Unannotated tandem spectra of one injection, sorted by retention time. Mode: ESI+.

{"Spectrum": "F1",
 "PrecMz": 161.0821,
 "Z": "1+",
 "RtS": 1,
 "ions": [[54.035, 104], [66.034, 28], [67.030, 38], [68.050, 322], [69.045, 63], [78.034, 25], [79.030, 118], [80.050, 24], [92.050, 50], [93.045, 760], [95.061, 211], [96.045, 205], [107.061, 57], [108.056, 42], [111.055, 40], [119.061, 200], [119.068, 26], [120.056, 877], [121.064, 255], [134.071, 130], [137.058, 39], [144.055, 24], [161.082, 999]]}

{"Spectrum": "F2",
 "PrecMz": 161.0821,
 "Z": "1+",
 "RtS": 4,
 "ions": [[54.035, 70], [57.046, 46], [67.030, 109], [68.050, 452], [69.045, 48], [79.030, 110], [81.045, 50], [93.045, 681], [95.061, 210], [96.045, 340], [111.056, 70], [119.061, 223], [119.086, 46], [120.056, 887], [121.064, 269], [134.072, 101], [149.094, 48], [161.082, 999]]}

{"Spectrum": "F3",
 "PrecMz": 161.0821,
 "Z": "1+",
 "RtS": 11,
 "ions": [[54.035, 115], [67.030, 50], [68.050, 345], [69.045, 98], [79.030, 143], [92.050, 110], [93.045, 648], [94.040, 27], [95.061, 211], [96.045, 204], [108.056, 118], [111.056, 57], [119.061, 197], [120.056, 839], [121.064, 296], [134.071, 248], [161.082, 999]]}

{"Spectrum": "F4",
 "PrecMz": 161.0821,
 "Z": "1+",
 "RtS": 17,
 "ions": [[54.034, 161], [57.060, 18], [67.029, 50], [68.050, 352], [69.045, 49], [79.030, 158], [80.050, 23], [84.071, 21], [92.050, 86], [93.045, 600], [94.053, 29], [95.061, 172], [96.045, 258], [107.061, 31], [108.056, 83], [111.055, 36], [119.060, 163], [120.056, 774], [121.064, 263], [123.837, 24], [134.072, 200], [136.050, 31], [161.082, 999]]}

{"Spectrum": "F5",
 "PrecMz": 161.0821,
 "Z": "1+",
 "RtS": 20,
 "ions": [[54.035, 149], [66.034, 30], [67.030, 59], [68.050, 342], [69.045, 123], [78.034, 44], [79.030, 59], [92.050, 58], [93.045, 761], [95.061, 222], [96.045, 235], [108.056, 68], [110.060, 38], [111.056, 75], [119.061, 185], [120.056, 923], [121.064, 260], [134.071, 245], [161.082, 999]]}

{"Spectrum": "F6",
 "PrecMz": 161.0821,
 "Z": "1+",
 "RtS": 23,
 "ions": [[54.034, 151], [67.030, 38], [68.050, 370], [69.045, 89], [78.035, 23], [79.029, 116], [80.050, 27], [92.050, 52], [93.045, 608], [95.061, 179], [96.045, 290], [105.045, 43], [107.061, 49], [108.056, 110], [109.020, 24], [111.055, 96], [119.061, 160], [120.056, 697], [121.064, 244], [134.071, 235], [161.082, 999]]}

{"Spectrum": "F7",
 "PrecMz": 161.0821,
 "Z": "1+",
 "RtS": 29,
 "ions": [[54.035, 81], [67.030, 36], [68.050, 431], [69.045, 66], [79.030, 158], [92.050, 80], [93.045, 633], [95.061, 203], [96.045, 285], [107.061, 45], [108.056, 50], [111.056, 59], [119.060, 201], [120.056, 857], [121.064, 328], [134.072, 163], [161.082, 999]]}

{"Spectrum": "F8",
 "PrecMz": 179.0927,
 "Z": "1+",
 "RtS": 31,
 "ions": [[63.852, 999], [68.298, 59], [74.245, 53], [95.061, 86], [96.767, 139], [137.082, 271], [167.390, 50]]}

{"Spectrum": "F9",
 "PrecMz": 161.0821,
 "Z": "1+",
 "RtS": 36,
 "ions": [[54.034, 180], [68.050, 437], [79.030, 108], [93.045, 726], [95.061, 182], [96.045, 198], [111.055, 59], [119.060, 228], [120.056, 765], [121.063, 286], [133.131, 43], [134.071, 227], [161.082, 999]]}

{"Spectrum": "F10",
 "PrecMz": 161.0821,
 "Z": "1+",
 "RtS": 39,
 "ions": [[54.034, 176], [68.050, 380], [69.046, 52], [71.920, 44], [79.029, 47], [92.050, 100], [93.045, 523], [95.061, 173], [96.045, 181], [96.980, 48], [105.045, 44], [119.060, 210], [120.056, 716], [121.064, 293], [134.071, 176], [136.050, 41], [161.082, 999]]}

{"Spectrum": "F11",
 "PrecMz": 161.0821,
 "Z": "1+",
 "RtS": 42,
 "ions": [[54.035, 125], [68.050, 479], [69.045, 71], [79.030, 142], [79.042, 33], [92.050, 72], [93.045, 798], [95.061, 250], [96.045, 273], [105.045, 28], [108.056, 73], [111.056, 124], [119.061, 211], [120.056, 854], [121.064, 232], [134.071, 220], [161.082, 999]]}

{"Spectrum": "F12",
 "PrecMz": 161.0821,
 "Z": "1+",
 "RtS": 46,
 "ions": [[54.035, 138], [66.034, 36], [67.030, 58], [68.050, 397], [69.045, 50], [79.029, 215], [92.050, 62], [93.045, 806], [95.061, 204], [96.045, 306], [107.061, 57], [108.056, 55], [111.056, 58], [119.061, 200], [120.056, 959], [121.064, 282], [134.071, 203], [136.051, 41], [161.082, 999]]}

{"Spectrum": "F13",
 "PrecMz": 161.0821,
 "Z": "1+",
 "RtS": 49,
 "ions": [[54.035, 89], [57.045, 22], [66.034, 44], [67.030, 61], [68.050, 353], [69.045, 72], [79.030, 272], [80.050, 25], [81.045, 22], [92.050, 77], [93.045, 581], [94.040, 31], [94.053, 31], [95.061, 160], [96.045, 191], [105.045, 29], [107.061, 51], [108.056, 56], [111.055, 80], [119.061, 161], [120.056, 816], [121.064, 276], [132.056, 35], [133.063, 26], [134.071, 170], [136.050, 31], [144.055, 23], [161.082, 999]]}

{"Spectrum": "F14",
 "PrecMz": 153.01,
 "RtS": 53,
 "ions": [[61.010, 237], [62.014, 59], [63.006, 262], [70.941, 86], [71.929, 132], [72.937, 181], [79.021, 492], [90.948, 84], [101.014, 372], [104.931, 45], [109.011, 639], [110.019, 49], [111.044, 43], [111.968, 188], [114.003, 103], [118.016, 135], [122.942, 200], [123.008, 999], [129.979, 54], [130.966, 152], [132.014, 49], [134.956, 93], [137.927, 85], [139.000, 47], [140.946, 50], [141.016, 152], [148.977, 173], [150.951, 139]]}

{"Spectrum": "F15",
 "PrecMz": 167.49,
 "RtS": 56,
 "ions": [[55.935, 28], [61.011, 230], [62.019, 65], [62.991, 180], [71.930, 100], [72.938, 89], [78.014, 315], [79.022, 548], [89.940, 64], [90.948, 160], [102.948, 50], [107.086, 31], [107.951, 35], [114.986, 96], [115.984, 72], [116.909, 175], [123.992, 59], [124.990, 56], [134.920, 999], [134.956, 113], [139.000, 56], [141.016, 41], [143.967, 40], [144.988, 36], [150.951, 156], [152.930, 301], [152.967, 44], [157.011, 339]]}

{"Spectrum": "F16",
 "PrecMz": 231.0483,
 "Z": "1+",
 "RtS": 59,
 "ions": [[61.011, 42], [84.972, 28], [85.980, 999], [114.091, 242], [131.118, 49], [148.970, 67], [150.951, 26], [213.159, 26], [231.048, 204]]}

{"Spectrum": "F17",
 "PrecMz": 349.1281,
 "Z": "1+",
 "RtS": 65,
 "ions": [[69.034, 538], [95.050, 532], [109.065, 506], [111.044, 467], [123.044, 390], [125.060, 326], [135.080, 380], [137.060, 348], [145.101, 254], [147.080, 329], [149.060, 365], [151.075, 446], [159.080, 269], [161.060, 999], [163.075, 419], [173.096, 444], [177.055, 304], [179.070, 506], [185.096, 356], [187.112, 369], [197.096, 387], [199.112, 260], [201.054, 282], [201.091, 250], [215.107, 406], [217.122, 335], [243.102, 304], [257.117, 282]]}

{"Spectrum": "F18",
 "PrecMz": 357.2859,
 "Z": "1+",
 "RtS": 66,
 "ions": [[69.070, 25], [96.081, 145], [113.108, 46], [114.091, 930], [131.118, 304], [209.165, 252], [210.149, 27], [226.191, 83], [227.175, 999], [228.179, 43], [244.202, 565], [245.205, 25], [322.249, 113], [339.275, 127], [340.259, 316], [341.261, 30], [357.286, 461]]}

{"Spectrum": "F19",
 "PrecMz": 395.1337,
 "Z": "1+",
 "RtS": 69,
 "ions": [[69.034, 228], [83.050, 999], [95.049, 375], [97.065, 222], [107.086, 219], [109.065, 264], [111.081, 332], [123.044, 286], [125.060, 450], [127.039, 304], [135.081, 301], [139.039, 530], [151.039, 286], [151.075, 572], [153.054, 297], [161.060, 354], [163.039, 450], [163.075, 223], [175.075, 274], [179.070, 619], [181.086, 218], [187.075, 222], [201.091, 285], [203.107, 226], [213.090, 215], [225.076, 218], [229.086, 242], [269.117, 217]]}

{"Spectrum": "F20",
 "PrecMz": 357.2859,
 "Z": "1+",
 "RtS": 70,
 "ions": [[61.011, 24], [69.070, 44], [96.081, 165], [113.107, 47], [114.091, 841], [131.118, 295], [209.165, 250], [226.191, 85], [227.175, 999], [228.179, 26], [244.202, 546], [245.206, 22], [322.249, 113], [339.275, 131], [340.259, 323], [357.286, 483]]}

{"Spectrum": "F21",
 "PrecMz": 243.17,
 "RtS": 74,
 "ions": [[84.960, 26], [85.065, 408], [113.060, 278], [114.091, 999], [115.095, 37], [131.118, 129], [208.133, 33]]}

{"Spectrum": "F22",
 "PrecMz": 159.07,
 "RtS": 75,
 "ions": [[55.935, 871], [57.034, 62], [70.959, 43], [72.938, 150], [73.945, 77], [78.998, 33], [88.969, 136], [89.940, 68], [90.948, 204], [97.008, 79], [105.935, 46], [106.992, 176], [107.951, 176], [107.998, 26], [113.964, 98], [114.972, 133], [116.005, 46], [117.003, 33], [117.935, 69], [117.960, 43], [125.003, 193], [125.961, 108], [128.951, 999], [131.086, 23], [131.974, 31], [135.945, 490], [146.961, 391], [153.956, 228]]}

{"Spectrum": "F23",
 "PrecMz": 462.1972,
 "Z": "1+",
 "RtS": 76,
 "ions": [[71.013, 62], [85.029, 316], [95.049, 83], [97.029, 84], [105.070, 94], [121.065, 80], [131.085, 66], [133.101, 483], [135.080, 67], [137.060, 77], [149.096, 191], [157.101, 301], [159.080, 240], [161.096, 999], [173.096, 212], [175.076, 62], [175.112, 62], [177.091, 103], [183.081, 105], [185.096, 200], [187.075, 281], [191.107, 62], [201.090, 179], [203.107, 78], [211.075, 64], [219.101, 104], [247.096, 71], [440.201, 55]]}

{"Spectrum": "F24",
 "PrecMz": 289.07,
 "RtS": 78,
 "ions": [[64.053, 27], [123.044, 999], [124.047, 25], [135.044, 28], [139.039, 271], [145.028, 38], [151.039, 45], [159.044, 27], [163.039, 372], [187.039, 47], [197.059, 25], [205.050, 67], [243.065, 22], [245.044, 52]]}

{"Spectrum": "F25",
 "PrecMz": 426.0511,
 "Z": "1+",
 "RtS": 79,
 "ions": [[123.045, 25], [139.039, 86], [163.039, 203], [194.974, 51], [205.965, 25], [217.990, 72], [223.977, 393], [229.049, 99], [237.956, 500], [241.987, 202], [246.993, 999], [247.061, 30], [247.996, 77], [259.059, 106], [265.002, 97], [271.060, 21], [289.070, 78], [297.993, 50], [301.986, 48], [314.995, 244], [316.002, 152], [334.013, 91], [343.998, 873], [345.001, 60]]}

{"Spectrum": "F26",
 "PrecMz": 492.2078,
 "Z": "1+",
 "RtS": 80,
 "ions": [[85.029, 383], [97.029, 149], [119.086, 177], [121.065, 135], [133.101, 130], [143.085, 129], [145.101, 403], [147.080, 398], [149.096, 533], [159.081, 147], [161.096, 424], [163.075, 125], [163.112, 298], [165.091, 150], [171.080, 262], [173.096, 391], [175.075, 429], [177.091, 249], [189.091, 999], [191.106, 160], [193.086, 280], [199.075, 226], [201.091, 250], [205.047, 128], [207.101, 150], [217.086, 434], [245.081, 260], [263.091, 147]]}

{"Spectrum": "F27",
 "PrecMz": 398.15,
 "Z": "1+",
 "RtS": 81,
 "ions": [[69.034, 639], [83.050, 621], [95.050, 792], [99.044, 378], [109.065, 474], [111.044, 743], [119.086, 361], [121.065, 544], [123.044, 506], [125.060, 539], [135.044, 430], [135.080, 788], [137.060, 485], [145.065, 389], [147.080, 456], [149.096, 354], [153.055, 387], [159.080, 613], [163.039, 492], [163.075, 999], [173.096, 629], [175.075, 562], [185.096, 498], [187.075, 391], [191.070, 666], [201.091, 506], [229.086, 430], [233.080, 392]]}

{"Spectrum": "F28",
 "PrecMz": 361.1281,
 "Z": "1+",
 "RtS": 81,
 "ions": [[64.036, 339], [69.034, 332], [95.049, 435], [123.044, 359], [135.044, 306], [135.080, 368], [147.080, 382], [159.081, 305], [163.075, 999], [173.096, 252], [175.075, 452], [177.091, 387], [185.096, 255], [187.075, 323], [191.070, 557], [201.091, 273], [209.080, 321], [213.091, 291], [223.112, 314], [225.127, 262], [229.086, 290], [241.122, 428], [251.107, 395], [269.117, 547], [271.133, 293], [297.112, 345], [315.122, 559], [343.118, 252]]}

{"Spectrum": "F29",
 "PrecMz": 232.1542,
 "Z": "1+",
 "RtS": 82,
 "ions": [[55.055, 65], [69.070, 36], [83.049, 23], [96.081, 44], [101.060, 51], [114.092, 999], [115.076, 34], [115.095, 33], [132.102, 197], [214.144, 263], [215.146, 22]]}

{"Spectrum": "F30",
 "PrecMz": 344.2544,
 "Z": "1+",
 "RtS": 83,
 "ions": [[89.060, 45], [96.081, 54], [114.092, 999], [115.095, 25], [131.118, 185], [195.150, 23], [214.143, 35], [227.175, 334], [228.159, 122], [244.202, 130], [326.244, 133], [327.226, 104]]}

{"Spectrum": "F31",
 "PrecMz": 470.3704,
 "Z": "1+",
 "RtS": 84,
 "ions": [[63.904, 92], [69.071, 25], [96.081, 229], [113.108, 75], [114.092, 999], [115.076, 24], [115.095, 30], [131.118, 200], [209.165, 433], [210.149, 29], [226.191, 208], [227.175, 861], [228.159, 130], [228.179, 55], [244.202, 472], [245.205, 33], [322.249, 355], [323.251, 31], [339.275, 127], [340.259, 435], [341.267, 44], [357.286, 473], [358.289, 63], [435.332, 57], [452.359, 193], [453.343, 258], [454.345, 37], [470.370, 487]]}

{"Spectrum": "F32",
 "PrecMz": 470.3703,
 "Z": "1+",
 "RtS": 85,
 "ions": [[69.070, 29], [96.081, 245], [113.107, 89], [114.091, 999], [115.095, 92], [131.118, 198], [209.165, 423], [210.149, 22], [210.168, 92], [226.191, 176], [227.175, 818], [228.159, 105], [228.179, 175], [244.202, 385], [245.205, 97], [322.248, 257], [323.253, 107], [339.275, 112], [340.258, 339], [341.264, 142], [357.286, 395], [358.289, 177], [435.332, 37], [436.337, 33], [452.360, 141], [453.345, 193], [454.347, 130], [470.370, 331]]}

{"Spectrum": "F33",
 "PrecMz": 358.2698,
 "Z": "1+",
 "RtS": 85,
 "ions": [[63.896, 22], [63.900, 95], [69.070, 22], [96.081, 82], [113.107, 26], [114.092, 999], [115.095, 36], [131.118, 58], [132.102, 95], [209.165, 88], [214.144, 22], [227.175, 408], [228.159, 536], [229.163, 29], [245.186, 234], [322.248, 50], [340.258, 97], [341.243, 116], [358.269, 158]]}

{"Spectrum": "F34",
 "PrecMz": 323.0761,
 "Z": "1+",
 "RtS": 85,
 "ions": [[96.081, 78], [109.029, 999], [113.107, 65], [114.091, 168], [123.044, 94], [127.039, 105], [137.023, 887], [139.039, 609], [151.039, 529], [155.034, 370], [163.039, 290], [165.019, 83], [169.049, 145], [181.050, 62], [189.055, 559], [209.165, 227], [217.050, 549], [231.065, 175], [235.060, 201], [243.065, 74], [245.044, 326], [245.931, 74], [246.940, 193], [259.060, 307], [263.055, 270], [263.942, 180], [277.070, 83], [305.065, 250]]}

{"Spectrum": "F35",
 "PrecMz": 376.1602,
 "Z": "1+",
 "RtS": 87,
 "ions": [[109.065, 247], [137.060, 259], [145.049, 854], [149.060, 95], [149.096, 115], [151.111, 135], [155.070, 647], [163.075, 115], [165.054, 135], [165.091, 88], [175.075, 222], [179.106, 122], [181.122, 133], [189.091, 205], [191.107, 129], [193.086, 179], [205.123, 93], [207.101, 369], [217.086, 281], [221.116, 99], [233.117, 93], [235.096, 189], [245.080, 109], [249.112, 149], [263.091, 274], [281.102, 100], [295.117, 999], [313.127, 98]]}

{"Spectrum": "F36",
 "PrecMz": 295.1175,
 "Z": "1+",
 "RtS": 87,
 "ions": [[87.008, 61], [105.070, 93], [119.086, 75], [121.065, 79], [135.080, 112], [139.075, 390], [145.101, 73], [147.080, 70], [151.112, 853], [161.096, 140], [163.075, 99], [165.055, 999], [165.091, 152], [166.099, 75], [173.096, 86], [175.075, 109], [175.112, 107], [177.127, 61], [179.070, 100], [179.107, 206], [180.114, 65], [181.122, 209], [189.091, 258], [203.106, 88], [207.101, 689], [221.117, 196], [249.114, 63], [295.117, 295]]}

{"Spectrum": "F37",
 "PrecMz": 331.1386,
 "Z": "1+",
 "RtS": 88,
 "ions": [[109.065, 411], [133.101, 158], [135.080, 179], [137.059, 283], [139.075, 211], [145.050, 999], [145.101, 188], [147.080, 235], [149.096, 257], [151.112, 337], [155.071, 436], [159.081, 175], [161.096, 270], [163.075, 209], [165.054, 291], [165.091, 260], [175.075, 493], [177.091, 159], [179.106, 215], [189.091, 470], [191.107, 174], [193.086, 243], [199.076, 176], [203.071, 195], [207.102, 560], [217.086, 440], [221.081, 172], [295.117, 232]]}

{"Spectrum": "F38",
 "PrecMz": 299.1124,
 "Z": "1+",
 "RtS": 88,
 "ions": [[81.070, 256], [83.050, 62], [95.049, 172], [99.044, 116], [109.065, 828], [111.044, 167], [123.044, 94], [127.039, 309], [127.075, 99], [137.060, 647], [139.039, 134], [145.049, 659], [149.059, 110], [149.096, 110], [153.018, 135], [155.070, 551], [161.096, 145], [175.075, 58], [177.091, 134], [178.098, 198], [189.092, 203], [191.106, 102], [193.086, 104], [217.086, 160], [219.102, 156], [235.096, 132], [263.091, 110], [299.112, 999]]}

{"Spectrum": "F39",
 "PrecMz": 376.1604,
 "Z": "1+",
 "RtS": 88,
 "ions": [[109.065, 213], [137.060, 268], [145.049, 999], [149.060, 99], [149.096, 129], [151.112, 153], [155.070, 718], [156.074, 101], [163.075, 125], [165.054, 200], [175.075, 183], [177.091, 94], [179.107, 128], [181.122, 135], [189.091, 228], [191.070, 95], [191.107, 106], [193.086, 116], [207.102, 389], [217.086, 279], [221.117, 124], [235.096, 219], [245.081, 101], [249.112, 129], [263.091, 250], [281.102, 100], [295.118, 884], [296.121, 295]]}

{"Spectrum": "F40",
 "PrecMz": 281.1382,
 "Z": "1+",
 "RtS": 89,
 "ions": [[81.070, 375], [85.029, 300], [93.070, 217], [107.086, 308], [109.065, 999], [121.065, 550], [121.101, 531], [127.076, 259], [131.085, 454], [133.102, 245], [135.080, 300], [137.060, 542], [147.080, 438], [147.117, 218], [149.096, 378], [153.018, 383], [159.080, 328], [161.096, 238], [161.133, 307], [173.132, 275], [175.075, 401], [175.111, 227], [189.127, 478], [207.101, 216], [217.122, 545], [235.133, 331], [263.128, 257], [281.138, 429]]}

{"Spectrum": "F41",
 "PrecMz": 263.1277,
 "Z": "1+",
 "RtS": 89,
 "ions": [[81.070, 195], [109.065, 277], [119.086, 279], [121.065, 241], [121.101, 246], [131.086, 552], [137.060, 155], [145.101, 228], [147.080, 675], [148.088, 399], [149.096, 165], [159.080, 741], [161.096, 999], [171.080, 155], [171.117, 196], [173.096, 343], [175.075, 988], [177.092, 240], [184.088, 201], [185.096, 239], [187.112, 909], [189.091, 248], [189.127, 489], [193.086, 230], [199.112, 504], [217.122, 231], [245.117, 159], [263.127, 533]]}

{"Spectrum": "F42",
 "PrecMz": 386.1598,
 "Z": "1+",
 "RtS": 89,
 "ions": [[70.066, 999], [123.044, 87], [147.044, 51], [165.055, 94], [177.055, 440], [329.101, 110]]}

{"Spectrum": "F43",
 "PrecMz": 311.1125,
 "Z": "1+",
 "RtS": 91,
 "ions": [[69.034, 798], [91.055, 418], [95.049, 358], [99.044, 795], [105.070, 373], [109.065, 319], [111.044, 442], [119.085, 329], [121.065, 322], [131.086, 459], [133.101, 672], [135.044, 277], [135.080, 932], [137.060, 268], [143.085, 390], [147.081, 523], [149.096, 338], [159.080, 961], [161.096, 574], [163.075, 479], [165.091, 335], [171.081, 274], [177.091, 430], [181.049, 999], [187.075, 594], [189.091, 448], [205.086, 383], [215.070, 351]]}

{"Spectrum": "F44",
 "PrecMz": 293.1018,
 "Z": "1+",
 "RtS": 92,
 "ions": [[95.049, 180], [99.044, 325], [109.065, 145], [128.062, 152], [131.086, 230], [135.044, 141], [135.081, 225], [143.086, 254], [145.065, 240], [147.080, 153], [159.081, 999], [161.096, 160], [163.075, 346], [167.070, 220], [171.080, 296], [173.059, 200], [177.091, 276], [187.075, 849], [188.082, 150], [189.090, 150], [199.075, 365], [205.086, 291], [215.070, 769], [219.101, 155], [233.081, 195], [243.065, 164], [247.096, 159], [293.101, 351]]}

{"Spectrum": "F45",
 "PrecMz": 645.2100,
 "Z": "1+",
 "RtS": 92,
 "ions": [[333.094, 979], [334.098, 999], [335.100, 227]]}

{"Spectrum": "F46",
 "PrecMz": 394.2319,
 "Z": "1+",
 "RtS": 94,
 "ions": [[266.184, 292], [267.187, 12], [346.023, 7], [376.218, 6], [377.208, 19], [394.231, 999]]}

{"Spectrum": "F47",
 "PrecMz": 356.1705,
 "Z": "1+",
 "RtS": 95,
 "ions": [[95.049, 48], [114.092, 999], [131.119, 54], [228.159, 62]]}

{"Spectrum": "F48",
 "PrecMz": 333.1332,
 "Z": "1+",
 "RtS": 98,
 "ions": [[67.055, 349], [95.049, 999], [105.070, 482], [109.065, 746], [121.065, 540], [123.044, 487], [123.080, 388], [133.065, 364], [135.044, 332], [135.081, 369], [137.060, 781], [143.086, 441], [145.065, 336], [149.059, 780], [151.075, 626], [157.101, 418], [159.081, 426], [161.060, 578], [163.075, 519], [169.101, 326], [175.075, 399], [177.054, 500], [179.070, 781], [185.096, 507], [191.071, 354], [199.112, 982], [227.106, 819], [333.133, 376]]}

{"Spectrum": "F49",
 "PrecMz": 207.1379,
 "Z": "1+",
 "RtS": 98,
 "ions": [[67.055, 136], [69.034, 49], [81.070, 43], [85.065, 113], [93.070, 74], [95.086, 999], [105.070, 110], [107.086, 232], [109.065, 64], [109.101, 48], [119.086, 285], [121.101, 192], [123.081, 745], [123.117, 92], [131.086, 50], [133.101, 58], [135.117, 44], [137.096, 73], [147.080, 68], [147.117, 165], [149.096, 629], [150.099, 52], [161.132, 270], [165.127, 160], [171.117, 53], [174.103, 50], [189.127, 249], [207.138, 314]]}

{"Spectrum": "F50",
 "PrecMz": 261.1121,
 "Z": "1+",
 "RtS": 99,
 "ions": [[64.089, 248], [69.034, 531], [81.070, 263], [95.050, 258], [97.065, 377], [109.065, 719], [121.065, 252], [125.060, 199], [131.085, 476], [135.044, 180], [137.060, 672], [143.086, 188], [145.101, 343], [147.080, 230], [159.080, 256], [159.117, 481], [169.101, 373], [171.117, 222], [173.096, 999], [175.112, 272], [187.112, 896], [197.096, 496], [201.091, 312], [215.107, 980], [217.122, 346], [233.116, 246], [243.102, 269], [261.111, 607]]}

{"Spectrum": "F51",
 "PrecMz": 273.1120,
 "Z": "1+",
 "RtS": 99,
 "ions": [[69.034, 60], [79.022, 71], [95.049, 140], [97.065, 142], [105.917, 56], [107.049, 61], [109.065, 64], [121.065, 315], [133.948, 54], [137.060, 116], [143.085, 92], [149.060, 999], [151.959, 121], [157.101, 65], [159.080, 50], [171.080, 68], [171.117, 64], [181.101, 96], [185.096, 167], [195.949, 87], [199.112, 204], [203.107, 62], [209.096, 93], [213.091, 99], [227.106, 155], [245.117, 47], [255.101, 55], [273.112, 318]]}

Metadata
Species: Euphorbiaceae
Instrument: Q-Exactive Plus
Preparation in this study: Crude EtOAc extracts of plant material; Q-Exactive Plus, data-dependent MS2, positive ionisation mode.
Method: Q-Exactive Plus, ddMS2, positive mode
Setting: New Caledonia
Extract: ethyl acetate
Material: plant crude extract
Project: New Caledonian Euphorbiaceae part1
Tags: euphorbiaceae, new-caledonia
